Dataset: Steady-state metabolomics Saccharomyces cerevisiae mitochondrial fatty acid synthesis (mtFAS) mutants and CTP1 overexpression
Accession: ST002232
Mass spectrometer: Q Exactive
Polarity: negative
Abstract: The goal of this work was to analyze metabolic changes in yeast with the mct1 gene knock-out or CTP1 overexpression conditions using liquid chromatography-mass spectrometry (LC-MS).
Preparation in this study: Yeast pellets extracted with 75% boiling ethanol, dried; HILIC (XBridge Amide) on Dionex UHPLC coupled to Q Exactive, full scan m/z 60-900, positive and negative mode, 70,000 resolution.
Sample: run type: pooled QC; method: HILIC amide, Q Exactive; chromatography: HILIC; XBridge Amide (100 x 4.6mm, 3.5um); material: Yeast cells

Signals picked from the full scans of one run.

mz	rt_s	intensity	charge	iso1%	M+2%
141.021	229	3.5e6	-	-	-
145.016	229	2.3e6	-	-	-
124.015	229	2.2e6	-	-	-
133.016	229	1.6e6	-	-	-
142.016	229	1.4e6	-	-	-
114.010	229	1.3e6	-	-	-
90.013	229	1.3e6	-	-	-
169.040	229	1.0e6	-	-	-
122.040	230	9.9e5	-	-	-
82.030	230	5.8e6	-	-	-
81.046	230	3.5e6	-	-	-
262.084	231	1.4e6	-	-	-
317.127	231	1.4e6	-	-	-
295.106	231	1.2e6	-	-	-
731.026	231	1.2e6	-	-	-
306.111	231	1.0e6	-	-	-
307.106	231	9.9e5	-	-	-
254.068	231	9.5e5	-	-	-
136.041	231	2.0e6	-	-	-
92.928	231	1.8e6	-	-	-
277.095	231	1.1e6	-	-	-
136.892	231	4.3e6	-	-	-
106.037	232	3.7e6	-	-	-
147.032	232	6.4e6	-	-	-
159.031	232	5.8e6	-	-	-
170.047	232	4.5e6	-	-	-
108.021	232	4.2e6	-	-	-
97.005	232	2.6e6	-	-	-
145.016	232	1.9e6	-	-	-
156.032	232	1.3e6	-	-	-
108.034	232	1.2e6	-	-	-
121.005	232	1.0e6	-	-	-
142.016	232	9.5e5	-	-	-
82.030	232	7.0e6	-	-	-
82.041	232	6.0e6	-	-	-
164.047	232	4.2e6	-	-	-
121.028	232	4.1e6	-	-	-
106.045	232	4.1e6	-	-	-
150.031	232	3.5e6	-	-	-
144.021	232	2.6e6	-	-	-
185.071	232	1.8e6	-	-	-
121.056	232	1.7e6	-	-	-
122.056	232	1.7e6	-	-	-
92.014	232	1.5e6	-	-	-
145.040	232	1.1e6	-	-	-
185.058	232	9.7e5	-	-	-
265.120	233	1.1e6	-	-	-
168.057	233	9.9e5	-	-	-
239.069	233	1.9e6	-	-	-
160.071	233	1.8e6	-	-	-
279.111	233	1.7e6	-	-	-
305.127	233	1.6e6	-	-	-
238.093	233	1.0e6	-	-	-
122.040	233	9.6e5	-	-	-
209.058	233	1.4e6	-	-	-
84.029	234	2.0e6	-	-	-
106.046	234	1.6e6	-	-	-
92.928	235	2.2e6	-	-	-
153.869	235	1.8e6	-	-	-
94.925	235	1.8e6	-	-	-
279.111	235	1.5e6	-	-	-
134.047	235	9.6e5	-	-	-
168.067	235	3.4e6	-	-	-
110.899	235	1.2e6	-	-	-
135.895	236	3.0e6	-	-	-
112.986	236	1.8e6	-	-	-
135.971	236	1.7e6	-	-	-
132.901	236	1.1e6	-	-	-
192.034	236	9.9e5	-	-	-
731.027	236	1.5e6	-	-	-
82.030	236	5.0e6	-	-	-
218.068	236	1.7e6	-	-	-
132.040	237	2.7e6	-	-	-
122.056	237	1.7e6	-	-	-
133.056	237	1.3e6	-	-	-
108.034	237	1.2e6	-	-	-
82.041	238	5.2e6	-	-	-
82.030	238	4.8e6	-	-	-
133.060	238	3.0e6	-	-	-
134.040	238	1.7e6	-	-	-
98.036	238	1.4e6	-	-	-
283.264	238	1.0e6	-	-	-
82.041	238	4.8e6	-	-	-
106.045	238	4.0e6	-	-	-
151.063	238	1.8e6	-	-	-
106.049	238	9.9e5	-	-	-
82.030	239	4.5e6	-	-	-
84.029	239	2.3e6	-	-	-
81.046	239	2.9e6	-	-	-
173.066	239	1.7e6	-	-	-
145.040	239	9.9e5	-	-	-
174.050	239	9.6e5	-	-	-
120.033	239	9.4e5	-	-	-
141.021	239	3.3e6	-	-	-
129.034	239	1.8e6	-	-	-
120.061	239	1.5e6	-	-	-
130.029	239	1.5e6	-	-	-
103.018	239	1.5e6	-	-	-
120.044	239	1.4e6	-	-	-
114.010	239	1.2e6	-	-	-
158.060	239	1.1e6	-	-	-
82.041	240	4.8e6	-	-	-
136.892	240	4.8e6	-	-	-
92.928	240	3.5e6	-	-	-
94.925	240	2.6e6	-	-	-
135.895	240	1.8e6	-	-	-
120.021	241	7.1e6	-	-	-
121.028	241	4.5e6	-	-	-
102.010	241	2.2e6	-	-	-
133.016	241	2.0e6	-	-	-
160.015	241	9.7e5	-	-	-
105.034	241	9.7e5	-	-	-
82.041	241	5.8e6	-	-	-
110.036	241	5.6e6	-	-	-
117.021	241	4.1e6	-	-	-
160.063	241	3.2e6	-	-	-
131.041	241	2.9e6	-	-	-
97.005	241	2.2e6	-	-	-
145.016	241	1.9e6	-	-	-
137.047	241	1.7e6	-	-	-
123.032	241	1.4e6	-	-	-
142.016	241	9.8e5	-	-	-
82.030	241	4.6e6	-	-	-
125.036	241	2.7e6	-	-	-
168.067	241	2.5e6	-	-	-
150.056	241	2.5e6	-	-	-
725.425	243	2.1e6	-	-	-
82.041	243	5.6e6	-	-	-
82.030	243	3.5e6	-	-	-
106.046	243	1.3e6	-	-	-
145.016	244	1.5e6	-	-	-
135.971	245	2.6e6	-	-	-
112.986	245	9.7e5	-	-	-
82.041	245	5.6e6	-	-	-
82.030	245	3.9e6	-	-	-
148.063	245	3.9e6	-	-	-
135.895	245	3.7e6	-	-	-
153.869	245	2.5e6	-	-	-
94.005	245	1.6e6	-	-	-
151.063	246	1.9e6	-	-	-
226.085	246	1.6e6	-	-	-
175.099	246	1.3e6	-	-	-
242.068	246	1.3e6	-	-	-
101.000	247	9.6e5	-	-	-
91.034	248	1.8e6	-	-	-
731.027	249	2.1e6	1	40	44
306.111	249	1.1e6	-	-	-
726.427	249	9.5e5	-	-	-
97.005	250	2.3e6	-	-	-
135.895	250	3.7e6	-	-	-
108.902	250	2.3e6	-	-	-
92.928	250	3.7e6	-	-	-
94.925	250	2.8e6	-	-	-
81.046	251	2.4e6	-	-	-
106.045	251	3.4e6	-	-	-
131.041	251	3.2e6	-	-	-
132.040	251	2.6e6	-	-	-
106.046	251	1.8e6	-	-	-
97.005	251	1.8e6	-	-	-
226.093	251	1.4e6	-	-	-
82.030	251	4.6e6	-	-	-
134.056	251	1.4e6	-	-	-
106.005	252	9.5e5	-	-	-
81.046	253	2.4e6	-	-	-
173.058	253	1.4e6	-	-	-
108.902	255	2.4e6	-	-	-
110.899	255	1.5e6	-	-	-
82.030	256	3.8e6	-	-	-
82.041	256	5.2e6	-	-	-
152.047	256	2.3e6	-	-	-
133.056	256	1.5e6	-	-	-
296.126	256	1.3e6	-	-	-
292.095	256	1.2e6	-	-	-
332.137	256	1.1e6	-	-	-
135.895	256	5.6e6	-	-	-
132.901	256	2.9e6	-	-	-
153.869	256	2.8e6	-	-	-
254.116	256	2.5e6	-	-	-
135.971	256	2.2e6	-	-	-
155.866	256	1.9e6	-	-	-
137.892	256	1.8e6	-	-	-
168.067	256	1.3e6	-	-	-
150.056	256	1.1e6	-	-	-
308.127	256	1.3e6	-	-	-
321.122	256	1.2e6	-	-	-
175.026	257	1.3e6	-	-	-
266.080	257	1.1e6	-	-	-
183.043	257	1.1e6	-	-	-
148.063	257	2.8e6	-	-	-
121.028	257	2.8e6	-	-	-
198.042	257	1.7e6	-	-	-
118.005	257	1.6e6	-	-	-
140.002	257	1.4e6	-	-	-
136.056	257	1.0e6	-	-	-
145.040	257	9.9e5	-	-	-
247.014	257	2.7e6	-	-	-
81.046	257	2.6e6	-	-	-
179.058	257	1.9e6	-	-	-
151.063	257	2.0e6	-	-	-
120.061	257	1.3e6	-	-	-
